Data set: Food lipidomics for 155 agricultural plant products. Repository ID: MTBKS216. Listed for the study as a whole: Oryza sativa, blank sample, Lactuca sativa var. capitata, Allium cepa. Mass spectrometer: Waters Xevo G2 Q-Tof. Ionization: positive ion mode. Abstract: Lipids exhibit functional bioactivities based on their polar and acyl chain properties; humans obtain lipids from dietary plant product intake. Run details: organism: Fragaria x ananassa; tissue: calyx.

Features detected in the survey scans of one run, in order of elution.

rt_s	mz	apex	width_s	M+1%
490	751.764	1.5e3	5	-
490	773.521	1.3e3	10	72
490	1024.861	1.1e3	7	-
490	1024.906	1.1e3	7	-
490	177.165	1.0e3	10	-
490	665.631	7.4e2	13	-
490	980.789	6.8e2	9	-
490	850.798	4.6e2	11	-
490	780.553	3.9e2	13	-
490	711.695	3.8e2	8	-
490	679.675	3.6e2	10	-
491	410.386	1.9e3	11	-
491	673.681	1.4e3	6	-
491	967.822	1.1e3	7	51
491	916.782	9.5e2	6	65
491	680.682	8.4e2	9	-
491	772.524	7.3e2	8	-
491	979.828	5.0e2	11	-
491	980.844	4.9e2	10	-
491	910.816	4.7e2	8	-
491	752.693	4.1e2	11	-
491	723.692	4.0e2	14	-
491	903.782	3.7e2	6	-
491	894.755	3.3e2	11	-
492	710.669	9.8e2	8	-
492	391.286	9.6e2	16	-
492	988.856	9.6e2	8	70
492	750.722	8.5e2	6	-
492	902.798	7.9e2	17	-
492	427.378	5.9e2	32	-
492	678.674	4.6e2	8	-
492	852.692	4.6e2	4	-
493	877.721	1.7e3	5	77
493	886.793	9.4e2	9	-
493	893.715	4.0e2	8	-
493	554.576	3.7e2	6	-
494	772.719	1.1e3	10	-
494	1048.894	9.5e2	5	74
494	722.696	5.3e2	11	-
494	993.832	4.6e2	13	-
495	942.821	1.2e3	9	-
495	170.130	7.5e2	7	-
495	1018.862	6.8e2	6	-
495	1007.866	3.2e2	18	-
496	987.811	1.2e3	6	-
496	988.832	7.5e2	7	-
497	745.743	1.8e3	5	63
497	727.723	1.6e3	6	-
497	746.734	1.4e3	6	-
497	834.749	1.4e3	10	73
497	912.803	1.0e3	12	-
497	762.758	9.9e2	7	-
497	1065.906	8.8e2	10	-
497	916.799	5.1e2	6	-
497	919.709	4.9e2	9	-
497	996.814	4.8e2	7	-
497	961.816	3.6e2	9	-
497	767.656	3.4e2	6	-
497	803.797	3.4e2	5	-
497	952.820	3.2e2	6	-
498	728.733	1.4e3	4	14
498	927.822	1.4e3	11	-
498	910.777	1.2e3	5	83
498	1015.868	1.1e3	8	41
498	911.801	1.0e3	6	-
498	1029.880	7.0e2	8	-
498	1066.893	4.3e2	11	-
498	1014.903	4.3e2	8	-
498	964.830	3.5e2	6	-
499	959.811	1.3e3	5	-
499	798.754	6.7e2	11	-
499	954.801	5.6e2	7	68
499	864.774	4.8e2	3	-
499	812.744	4.0e2	3	-
499	814.749	3.7e2	4	-
499	786.685	9.1e2	7	-
499	170.128	8.4e2	15	-
499	774.713	5.6e2	5	-
499	899.664	4.0e2	5	-
500	188.957	8.7e2	37	-
500	666.674	8.4e2	8	-
500	698.652	7.3e2	8	-
500	190.959	6.7e2	43	-
500	742.638	5.5e2	7	-
500	397.387	3.8e2	5	-
500	903.734	1.6e3	8	78
500	922.808	1.2e3	8	-
500	905.768	9.0e2	9	-
500	906.795	6.4e2	7	-
500	837.760	4.6e2	11	-
500	1066.937	4.2e2	5	-
501	926.826	1.6e3	8	-
501	698.628	6.6e2	6	-
501	707.709	6.3e2	5	-
501	793.510	4.9e2	4	-
501	761.700	4.8e2	7	-
502	923.812	1.8e3	6	-
502	936.764	1.3e3	10	62
502	663.664	1.3e3	8	-
502	746.673	1.0e3	6	46
502	760.685	5.7e2	6	-
502	699.653	5.2e2	5	-
502	709.592	4.6e2	9	-
502	700.659	3.8e2	5	-
503	936.781	1.2e3	11	68
503	689.680	9.3e2	7	-
503	1391.237	8.4e2	6	130
503	708.706	7.8e2	8	-
503	687.596	6.2e2	6	-
503	1016.863	4.8e2	5	-
503	205.195	4.5e2	8	-
503	149.936	4.2e2	6	-
503	738.722	3.6e2	6	-
504	645.645	1.4e3	6	-
504	967.825	1.3e3	8	-
504	706.702	7.4e2	5	-
504	746.659	6.5e2	8	-
504	732.660	6.2e2	5	-
504	978.809	4.7e2	13	-
504	776.736	4.6e2	9	-
504	203.175	4.5e2	7	-
504	1194.013	3.7e2	9	-
504	537.452	3.5e2	8	-
505	722.720	1.4e3	6	37
505	1036.894	6.6e2	6	-
505	811.768	6.4e2	5	-
505	1038.881	5.6e2	7	-
505	825.772	4.5e2	4	-
505	692.692	3.5e2	4	-
505	395.370	3.4e2	9	-
505	981.823	3.4e2	11	-
506	1019.878	1.4e3	7	-
506	886.794	1.2e3	5	-
506	721.713	1.2e3	8	-
506	1207.000	5.6e2	9	97
506	1028.915	5.0e2	5	-
506	778.763	3.4e2	7	-
506	991.872	1.4e3	2	-
506	694.707	8.0e2	6	-
506	646.644	4.3e2	6	-
506	338.341	4.2e2	5	-
506	954.841	4.2e2	6	-
506	894.768	3.8e2	4	-
507	892.828	7.8e2	2	-
507	864.765	5.1e2	10	-
507	676.592	4.8e2	5	-
507	852.807	3.8e2	1	-
507	994.864	1.9e3	4	87
507	391.282	1.4e3	29	-
507	849.863	9.1e2	5	-
507	927.811	7.4e2	9	-
507	941.815	5.9e2	3	-
507	1066.907	5.4e2	3	-
507	1244.355	5.3e2	4	-
507	125.108	4.3e2	4	-
507	395.357	4.1e2	2	-
507	1022.868	3.9e2	3	-
507	914.791	3.8e2	3	-
507	978.858	3.8e2	4	-
507	804.743	3.7e2	4	-
507	736.735	3.7e2	8	-
507	1203.327	1.7e3	5	76
507	886.781	1.6e3	8	81
507	976.824	1.5e3	7	-
507	1018.856	1.2e3	5	-
507	923.804	1.1e3	5	-
507	834.743	1.0e3	5	-
507	851.776	7.6e2	5	-
507	537.442	6.4e2	6	-
507	829.771	5.1e2	2	-
507	747.668	4.7e2	7	-
507	835.757	4.1e2	3	-
507	749.632	4.0e2	5	-
507	1022.919	3.9e2	8	-
507	929.834	3.8e2	10	-
507	897.798	3.7e2	2	-
507	825.747	3.4e2	5	-
507	839.758	3.2e2	4	-
507	835.742	1.3e3	3	-
507	876.806	8.7e2	4	-
507	852.782	6.7e2	3	-
507	1005.861	5.1e2	3	-
507	139.123	5.0e2	9	-
507	114.092	4.0e2	3	-
507	853.727	3.3e2	2	-
508	996.800	1.1e3	6	-
508	812.765	8.7e2	5	-
508	396.361	8.2e2	4	-
508	1020.871	8.0e2	7	-
508	828.768	5.2e2	5	-
508	977.809	4.9e2	7	-
508	964.860	4.6e2	5	-
508	750.631	4.4e2	3	-
508	993.832	7.4e2	7	-
508	987.841	3.6e2	3	-
509	1004.865	1.2e3	5	-
509	891.791	8.3e2	9	-
509	949.785	6.5e2	4	-
509	906.800	4.6e2	5	-
509	691.625	4.1e2	6	-
509	878.777	4.0e2	4	-
510	890.809	1.7e3	5	-
510	889.789	1.6e3	6	-
510	995.790	1.3e3	6	-
510	849.847	1.1e3	5	-
510	1033.875	5.6e2	5	-
510	891.824	5.2e2	5	-
510	1142.360	3.9e2	6	-
510	764.714	3.6e2	6	-
510	1062.903	3.6e2	4	-
511	1021.878	7.4e2	5	-
511	850.876	4.6e2	6	-
512	892.806	8.0e2	6	-
512	951.794	5.6e2	6	-
512	665.600	5.5e2	8	-
512	929.750	4.4e2	7	-
512	779.789	1.8e3	9	-
512	953.833	8.4e2	3	-
512	853.757	6.1e2	8	-
512	951.826	6.0e2	5	-
512	688.501	5.2e2	3	-
512	151.120	3.9e2	13	-
513	916.821	1.4e3	11	34
513	744.639	7.6e2	7	-
513	744.668	4.3e2	12	-
514	669.617	1.5e3	8	-
514	728.667	1.3e3	7	-
514	872.566	1.1e3	16	-
514	878.803	6.7e2	13	-
514	171.151	5.7e2	7	-
514	695.632	4.2e2	6	-
514	855.772	3.3e2	8	-
516	967.838	1.7e3	13	-
516	941.827	7.5e2	10	-
516	738.760	6.7e2	7	-
516	914.817	4.7e2	11	-
516	913.809	4.7e2	8	-
516	407.367	3.6e2	19	-
517	1377.216	1.6e3	8	73
517	1393.256	1.4e3	10	38
517	1015.830	1.4e3	14	-
517	995.846	1.1e3	10	-
517	219.210	1.0e3	11	-
517	879.732	8.2e2	7	-
517	279.230	7.1e2	9	-
517	903.789	7.0e2	9	-
517	149.134	6.6e2	14	-
517	760.669	6.4e2	10	-
517	297.255	4.3e2	11	-
517	753.707	4.2e2	14	-
517	135.117	4.1e2	9	-
517	690.509	3.9e2	33	-
517	906.780	3.8e2	9	-
519	299.273	1.9e3	9	-
519	745.653	1.4e3	8	-
519	837.762	1.4e3	15	43
519	177.164	1.2e3	9	-
519	942.834	1.1e3	10	47
519	710.595	1.1e3	8	-
519	793.500	1.1e3	13	-
519	285.257	9.9e2	11	28
519	917.833	8.5e2	7	-
519	271.235	5.6e2	12	-
521	205.195	1.6e3	11	-
521	732.654	1.3e3	11	64
521	942.847	9.5e2	9	57
521	536.425	6.4e2	23	-
521	163.149	5.1e2	9	-
521	701.711	5.1e2	7	-
521	1009.859	4.2e2	19	-
521	801.728	3.8e2	5	-
521	427.375	3.7e2	22	-
521	714.482	3.7e2	22	-
521	325.287	3.3e2	13	-
521	300.267	3.3e2	11	-
523	750.717	1.3e3	8	-
523	778.762	1.3e3	12	-
523	231.214	9.7e2	8	-
523	1004.853	9.2e2	16	-
523	852.782	8.3e2	8	-
523	928.832	6.6e2	8	-
523	163.145	4.6e2	13	-
523	688.483	3.8e2	14	-
523	862.776	1.5e3	11	68
523	565.590	1.3e3	8	-
523	750.699	9.6e2	8	-
523	802.743	5.5e2	11	-
523	989.839	4.6e2	15	-
523	796.752	3.8e2	4	-
525	773.768	1.5e3	5	55
525	933.825	1.3e3	8	50
525	991.862	6.8e2	14	-
525	1394.190	5.5e2	9	-
525	939.807	5.0e2	11	-
525	801.763	4.7e2	12	-
525	866.809	4.2e2	12	88
526	271.240	5.9e2	24	-
526	1035.860	5.8e2	7	-
526	686.633	4.2e2	8	-
526	1094.903	3.8e2	8	-
526	714.700	3.6e2	7	-
527	979.837	8.0e2	6	-
528	1055.670	1.2e3	7	78
528	852.803	7.9e2	12	-
528	948.778	6.8e2	5	-
528	969.756	6.8e2	7	-
528	1080.900	5.5e2	11	84
528	827.763	5.4e2	8	-
528	716.516	3.3e2	9	-
528	714.503	3.3e2	12	-
529	1022.869	9.9e2	9	-
529	1278.347	8.1e2	6	-
529	1023.903	6.6e2	9	-
529	1235.008	5.6e2	11	-
529	1036.868	4.5e2	6	-
529	1221.055	3.3e2	25	-
530	1002.826	1.8e3	5	-
530	1022.886	1.5e3	11	-
530	968.860	1.5e3	11	39
530	969.847	9.2e2	10	-
530	183.145	5.8e2	25	-
530	327.301	3.4e2	6	-
532	888.784	1.0e3	9	-
532	188.958	8.9e2	27	-
532	1046.888	6.5e2	13	-
532	279.231	6.2e2	9	-
532	751.759	5.5e2	9	-
534	721.653	1.2e3	16	-
534	836.735	7.2e2	11	-
534	802.720	4.7e2	7	-
534	880.813	3.3e2	11	-
534	919.813	3.2e2	11	-
536	733.655	1.8e3	12	-
536	781.508	1.5e3	8	-
536	839.793	7.2e2	15	-
536	873.580	5.9e2	11	-
536	856.788	5.9e2	10	-
536	161.131	4.7e2	15	-
537	810.769	1.4e3	8	-
537	1372.200	1.1e3	10	-
538	783.500	1.7e3	11	56
538	879.786	1.1e3	5	-
538	257.226	6.7e2	11	-
538	396.361	5.9e2	11	-
538	189.159	5.2e2	7	-
538	171.143	4.9e2	15	-
538	313.292	4.8e2	9	-
538	151.122	4.5e2	31	-
538	300.275	4.1e2	12	-
538	1387.208	4.0e2	8	-
540	192.185	4.3e2	11	-
541	748.688	1.4e3	10	-
541	979.865	1.0e3	4	-
541	954.848	9.6e2	8	-
541	1358.257	7.0e2	7	-
541	738.683	6.8e2	10	-
541	797.515	5.8e2	10	-
541	219.212	5.5e2	15	-
541	810.797	5.2e2	8	-
543	1395.265	1.6e3	10	84
543	545.509	1.6e3	10	37
543	995.863	1.4e3	7	-
543	205.195	1.3e3	15	-
543	739.709	1.2e3	10	-
543	327.305	7.8e2	10	-
543	996.878	6.5e2	14	-
544	1042.866	1.4e3	10	78
544	776.790	1.1e3	8	34
544	169.133	1.0e3	25	-
544	943.840	8.1e2	10	-
544	1023.900	5.9e2	10	-
544	747.681	5.2e2	12	-
544	207.158	4.4e2	7	-
544	690.649	3.4e2	9	-
545	714.672	1.3e3	7	55
545	833.830	4.3e2	8	-
545	199.172	4.2e2	10	-
545	163.145	3.2e2	13	-
546	1372.254	1.4e3	9	-
547	1047.909	1.3e3	5	-
547	711.603	4.7e2	5	-
547	807.788	4.2e2	8	-
547	1030.899	4.0e2	7	-
547	683.650	3.7e2	7	-
548	904.818	1.4e3	6	-
548	1372.268	1.0e3	7	-
548	1005.844	8.8e2	3	-
548	969.850	7.9e2	6	-
548	1029.875	6.2e2	6	-
548	125.108	3.4e2	18	-
548	806.784	3.2e2	8	-
549	1331.246	1.6e3	5	-
549	944.850	8.0e2	6	-
549	833.732	7.3e2	8	-
549	775.752	5.5e2	6	-
549	739.727	4.9e2	10	-
549	301.212	4.2e2	8	-
549	688.483	3.9e2	8	-
549	717.708	3.3e2	7	-
550	682.646	1.1e3	9	-
